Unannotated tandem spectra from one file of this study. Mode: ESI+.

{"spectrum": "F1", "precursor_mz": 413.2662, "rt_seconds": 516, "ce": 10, "data": [[413.2661, 100]]}

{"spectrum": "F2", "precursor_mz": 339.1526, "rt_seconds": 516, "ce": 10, "data": [[339.1526, 100]]}

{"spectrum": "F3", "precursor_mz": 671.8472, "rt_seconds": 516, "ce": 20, "data": [[120.0807, 16], [133.0608, 12], [172.0717, 13], [228.1342, 19], [229.0932, 9], [230.0771, 15], [247.1037, 91], [319.1398, 29], [343.1606, 10], [360.1875, 53], [488.2462, 16], [492.2567, 16], [548.7981, 13], [605.8199, 19], [606.3199, 9], [663.3344, 25], [663.8350, 13], [671.8469, 100]]}

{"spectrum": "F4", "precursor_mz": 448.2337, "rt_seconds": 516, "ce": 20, "data": [[70.0289, 8], [84.0445, 6], [86.0965, 57], [87.0554, 47], [88.0394, 13], [101.0710, 9], [120.0808, 8], [133.0608, 100], [172.0717, 9], [213.0507, 8], [230.0772, 17], [247.1037, 8], [319.1402, 8], [326.1347, 13], [351.1943, 12], [371.6852, 8], [428.2272, 9], [436.7405, 7]]}

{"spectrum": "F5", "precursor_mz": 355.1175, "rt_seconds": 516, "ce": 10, "data": [[354.3374, 1], [355.1180, 100], [355.2835, 1]]}

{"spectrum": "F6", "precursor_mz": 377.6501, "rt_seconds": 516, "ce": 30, "data": [[72.0810, 5], [86.0966, 100], [87.1000, 4], [137.0710, 6], [154.0976, 10], [180.0768, 12], [277.1072, 5], [337.2045, 5], [355.2153, 8]]}

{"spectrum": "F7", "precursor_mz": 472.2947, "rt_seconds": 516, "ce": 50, "data": [[153.1022, 10], [154.0862, 100], [155.0895, 7], [171.1127, 31], [172.0968, 17], [184.1205, 5], [196.1445, 11], [197.1284, 13]]}

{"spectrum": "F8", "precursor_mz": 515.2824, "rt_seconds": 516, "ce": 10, "data": [[475.2367, 5], [493.2471, 1], [515.2821, 100]]}

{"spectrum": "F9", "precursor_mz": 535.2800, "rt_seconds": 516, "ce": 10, "data": [[424.0808, 1], [475.2362, 1], [535.2795, 100]]}

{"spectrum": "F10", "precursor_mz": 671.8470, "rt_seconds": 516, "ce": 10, "data": [[247.1031, 1], [671.8466, 100]]}

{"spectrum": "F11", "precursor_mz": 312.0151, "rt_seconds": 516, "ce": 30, "data": [[193.0720, 8], [194.0798, 100], [195.0829, 4]]}

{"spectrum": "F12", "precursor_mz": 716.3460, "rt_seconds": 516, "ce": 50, "data": [[72.0813, 11], [81.0452, 6], [83.0608, 6], [95.0608, 19], [110.0717, 47], [124.0873, 16], [134.0717, 10], [152.0822, 100], [164.1186, 10], [180.0771, 7], [188.0822, 12], [209.1400, 10], [218.0928, 9], [233.1400, 11], [236.1033, 22], [251.1506, 6], [254.1139, 6], [264.0982, 10]]}

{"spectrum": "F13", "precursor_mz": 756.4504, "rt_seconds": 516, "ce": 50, "data": [[110.0964, 4], [126.0914, 5], [153.1022, 10], [154.0862, 100], [171.1127, 13], [172.0968, 19], [196.1444, 11], [197.1284, 11]]}

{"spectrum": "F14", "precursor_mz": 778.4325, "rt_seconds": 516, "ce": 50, "data": [[100.0757, 14], [154.0862, 100], [171.1128, 14], [193.0948, 18], [196.1445, 18], [197.1285, 19], [265.1160, 23], [321.1422, 22], [338.1685, 27], [350.1685, 13], [364.1840, 40], [393.2107, 38], [407.2264, 15], [418.2419, 16], [436.2542, 12], [437.2368, 34], [462.2680, 13], [778.4304, 12]]}

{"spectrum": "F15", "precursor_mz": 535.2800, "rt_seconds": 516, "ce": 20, "data": [[86.0967, 2], [102.0551, 1], [129.1025, 8], [189.0871, 4], [217.0821, 7], [345.1769, 1], [358.1609, 1], [413.2442, 2], [416.2145, 2], [427.2427, 5], [427.7441, 2], [475.2367, 2], [499.2881, 1], [521.2814, 2], [526.2477, 1], [526.2763, 2], [526.7747, 1], [535.2797, 100]]}

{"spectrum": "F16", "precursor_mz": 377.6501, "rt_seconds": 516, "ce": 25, "data": [[86.0967, 100], [87.1000, 4], [154.0976, 9], [180.0768, 10], [261.0870, 5], [318.1305, 20], [337.2049, 6], [353.1277, 4], [355.2156, 9]]}

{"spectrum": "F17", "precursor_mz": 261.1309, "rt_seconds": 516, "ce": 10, "data": [[237.9083, 1], [261.1308, 100]]}

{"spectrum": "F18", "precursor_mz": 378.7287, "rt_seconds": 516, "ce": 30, "data": [[153.1023, 12], [154.0862, 100], [155.0896, 7], [171.1128, 61], [172.0968, 74], [196.1445, 7], [197.1284, 22], [214.1551, 6], [221.1390, 14], [230.1442, 10], [234.1465, 17], [243.1618, 23], [297.1865, 33], [297.6878, 6], [306.1917, 95], [306.6842, 29], [307.1844, 10], [315.1966, 13]]}

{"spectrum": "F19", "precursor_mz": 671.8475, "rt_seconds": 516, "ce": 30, "data": [[84.0444, 25], [86.0964, 100], [87.0553, 37], [101.0709, 46], [120.0807, 59], [129.1022, 25], [133.0607, 55], [144.0766, 22], [172.0716, 58], [213.0507, 25], [228.1343, 47], [230.0771, 64], [242.1499, 34], [247.1036, 92], [319.1398, 44], [371.6849, 37], [428.2269, 26], [492.2567, 35]]}

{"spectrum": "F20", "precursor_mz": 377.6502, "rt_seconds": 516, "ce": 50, "data": [[56.9651, 13], [72.0811, 10], [86.0967, 100], [95.0606, 18], [123.0553, 8], [137.0711, 30], [152.0819, 13], [154.0976, 11], [180.0769, 15], [197.0123, 6], [210.0551, 15], [259.0965, 10], [277.1096, 13], [295.1078, 25], [303.1124, 7], [321.1234, 22], [355.2150, 9], [360.1339, 7]]}

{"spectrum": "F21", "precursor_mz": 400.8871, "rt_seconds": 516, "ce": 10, "data": [[86.0966, 100], [87.1000, 5], [132.1020, 46], [247.1289, 12], [357.1886, 4], [379.8827, 4], [394.8836, 7], [395.2178, 4], [400.8871, 25]]}

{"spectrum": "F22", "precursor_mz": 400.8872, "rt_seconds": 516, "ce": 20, "data": [[86.0966, 100], [87.1000, 5], [88.0395, 6], [129.1024, 14], [132.1021, 32], [189.0871, 8], [217.0820, 10], [247.1290, 6]]}

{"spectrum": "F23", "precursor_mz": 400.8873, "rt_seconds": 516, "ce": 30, "data": [[60.0447, 5], [70.0655, 9], [84.0447, 5], [84.0811, 11], [86.0967, 100], [87.1001, 5], [88.0396, 8], [102.0552, 7], [129.1025, 31], [132.1022, 21], [154.0501, 4], [169.0974, 7], [171.0767, 4], [189.0872, 18], [217.0821, 9]]}

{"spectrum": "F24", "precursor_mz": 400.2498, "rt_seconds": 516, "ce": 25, "data": [[154.0863, 55], [171.1128, 35], [172.0968, 78], [184.1206, 16], [214.1548, 8], [221.1389, 19], [245.1497, 55], [269.1734, 37], [278.1784, 12], [306.1916, 100], [306.6933, 31], [355.1175, 22], [367.2329, 9], [369.7233, 16], [384.2604, 20], [391.2446, 34], [391.7459, 13], [400.2502, 21]]}

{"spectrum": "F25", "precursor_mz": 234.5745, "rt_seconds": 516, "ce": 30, "data": [[56.9649, 22], [84.9598, 50], [138.0663, 24], [144.0368, 43], [163.0278, 19], [166.0449, 44], [188.0740, 28], [189.0434, 22], [194.0124, 100], [194.0796, 28], [195.0876, 61], [207.0541, 32], [208.0281, 53], [210.9506, 55], [212.0222, 34], [226.0387, 45], [228.9611, 38], [232.0717, 27]]}

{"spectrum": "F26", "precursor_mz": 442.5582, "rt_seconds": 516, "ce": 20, "data": [[70.0288, 15], [84.0443, 11], [86.0965, 100], [87.0554, 32], [88.0395, 20], [97.0396, 10], [101.0709, 15], [120.0807, 11], [172.0718, 12], [212.0668, 19], [213.0507, 11], [230.0770, 20], [319.1402, 9], [326.1345, 24], [351.1943, 21], [371.6852, 15], [428.2277, 15], [436.7400, 11]]}

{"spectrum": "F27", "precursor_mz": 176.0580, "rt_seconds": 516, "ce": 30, "data": [[55.9345, 31], [56.9649, 37], [72.0809, 11], [84.9598, 12], [104.9872, 11], [105.0699, 10], [114.9716, 100], [116.9972, 14], [125.0026, 14], [130.0651, 25], [132.9821, 10], [134.0125, 14], [135.0077, 26], [135.9454, 12], [138.0662, 29], [149.0122, 15], [153.0132, 15], [153.9560, 18]]}

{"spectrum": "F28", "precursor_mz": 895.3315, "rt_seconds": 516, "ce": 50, "data": [[56.0501, 88], [74.0242, 32], [74.0605, 13], [84.0449, 33], [91.0547, 15], [101.0714, 45], [120.0812, 90], [136.0761, 100], [162.0915, 18], [165.0699, 23], [166.0537, 44], [168.0770, 20], [178.2301, 14], [195.0767, 14], [206.0928, 16], [207.1132, 96], [212.1031, 15], [214.0867, 18]]}

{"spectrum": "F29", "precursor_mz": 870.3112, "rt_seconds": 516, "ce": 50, "data": [[55.0547, 8], [70.0293, 77], [72.0814, 100], [84.0450, 39], [87.0558, 13], [88.0399, 26], [102.0554, 10], [129.1027, 11], [130.0503, 15], [136.0396, 13], [139.0505, 8], [150.0188, 7], [157.0610, 8], [167.0453, 6], [169.0610, 8], [185.0561, 28], [241.0826, 7], [247.0716, 5]]}

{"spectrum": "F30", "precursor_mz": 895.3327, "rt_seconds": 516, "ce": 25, "data": [[56.0501, 58], [120.0483, 41], [165.0696, 30], [166.0537, 85], [276.1016, 100], [329.1168, 49], [333.1231, 30], [349.1509, 17], [382.1432, 39], [386.1375, 29], [399.1693, 39], [468.1910, 18], [496.1863, 56], [497.1683, 33], [514.1968, 58], [550.1966, 17], [567.2228, 34], [661.2332, 27]]}

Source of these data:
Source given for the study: Homo sapiens
Project: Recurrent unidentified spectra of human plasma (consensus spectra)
